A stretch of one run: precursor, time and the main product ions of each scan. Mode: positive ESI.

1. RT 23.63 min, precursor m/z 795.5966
      Mass         RA
   795.597        999
   607.914         20
   607.409         17
   265.964         17

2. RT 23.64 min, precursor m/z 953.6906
      Mass         RA
   953.690        999
   265.963         20
   226.952         19

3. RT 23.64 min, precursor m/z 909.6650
      Mass         RA
   909.664        999
   840.625         39
   839.626         50
   430.914         28
   362.926         23
   226.952         40
   158.964         22
    90.977         33

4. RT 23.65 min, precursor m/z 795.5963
      Mass         RA
   795.596        999
   607.412          9
   265.965          6
   226.952          6

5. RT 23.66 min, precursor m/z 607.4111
      Mass         RA
   607.411        999
   309.280          8
   265.963         49
   227.200          8
   226.952         30
   158.964          6
   129.988         14
    90.977         14

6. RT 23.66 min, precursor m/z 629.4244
      Mass         RA
   629.424        999
   309.280          9
   227.201         18

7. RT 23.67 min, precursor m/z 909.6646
      Mass         RA
   909.664        999
   839.625         24
   430.915         32
   362.927         27
   265.962         24
   226.951         54
    90.977         58

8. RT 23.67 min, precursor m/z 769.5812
      Mass         RA
   769.579        999
   430.915         94
   362.927        187
   294.940         50
   226.952        437
   158.964         49
    90.977        154

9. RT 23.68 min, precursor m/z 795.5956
      Mass         RA
   795.597        999

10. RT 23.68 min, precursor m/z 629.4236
      Mass         RA
   629.425        999
   309.281         12
   227.201         14

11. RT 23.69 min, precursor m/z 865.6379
      Mass         RA
   865.638        999
   795.595         33
   226.952         27

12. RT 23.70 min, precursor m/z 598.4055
      Mass         RA
   598.405        999
   596.383         48

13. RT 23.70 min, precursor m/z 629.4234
      Mass         RA
   629.424        999
   309.279         13
   227.201         18

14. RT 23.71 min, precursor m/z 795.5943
      Mass         RA
   795.596        999

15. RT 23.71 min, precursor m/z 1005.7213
      Mass         RA
  1005.721        999

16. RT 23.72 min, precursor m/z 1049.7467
      Mass         RA
  1049.747        999
   769.507         40

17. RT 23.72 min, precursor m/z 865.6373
      Mass         RA
   865.638        999

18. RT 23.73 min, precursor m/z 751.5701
      Mass         RA
   751.570        999
   651.938          9
   651.438         14
   226.952          9

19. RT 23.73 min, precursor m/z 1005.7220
      Mass         RA
  1005.722        999
   725.479         11

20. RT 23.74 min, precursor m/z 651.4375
      Mass         RA
   651.438        999
   309.280         12
   227.201         21

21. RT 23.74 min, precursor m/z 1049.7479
      Mass         RA
  1049.747        999
   769.508         19

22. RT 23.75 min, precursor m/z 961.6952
      Mass         RA
   961.696        999
   681.450          8
   226.951          9

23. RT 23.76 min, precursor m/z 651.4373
      Mass         RA
   651.437        999
   309.279         10
   227.201         21

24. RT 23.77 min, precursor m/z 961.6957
      Mass         RA
   961.695        999
   681.454          7
   226.952          8

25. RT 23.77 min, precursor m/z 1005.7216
      Mass         RA
  1005.721        999
   725.482         22

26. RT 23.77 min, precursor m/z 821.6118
      Mass         RA
   821.612        999
   651.940         70
   651.437         97
   226.951         54
   129.988         48

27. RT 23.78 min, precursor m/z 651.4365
      Mass         RA
   651.437        999
   579.362          6
   309.280         20
   228.205          6
   227.201         23
   226.951          9

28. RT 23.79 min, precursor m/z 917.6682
      Mass         RA
   917.669        999
   265.963         19
   226.953         16
   129.988         18

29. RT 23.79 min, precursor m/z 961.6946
      Mass         RA
   961.697        999
   226.952         16

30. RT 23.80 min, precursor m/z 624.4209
      Mass         RA
   624.422        999

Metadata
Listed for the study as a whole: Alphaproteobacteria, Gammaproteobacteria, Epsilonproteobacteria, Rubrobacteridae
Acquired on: maXis
Preparation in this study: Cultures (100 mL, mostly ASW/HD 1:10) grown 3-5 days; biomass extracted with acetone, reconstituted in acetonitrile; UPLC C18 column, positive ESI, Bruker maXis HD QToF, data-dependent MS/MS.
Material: bacterial cells
Extract: acetone extract of biomass
Method: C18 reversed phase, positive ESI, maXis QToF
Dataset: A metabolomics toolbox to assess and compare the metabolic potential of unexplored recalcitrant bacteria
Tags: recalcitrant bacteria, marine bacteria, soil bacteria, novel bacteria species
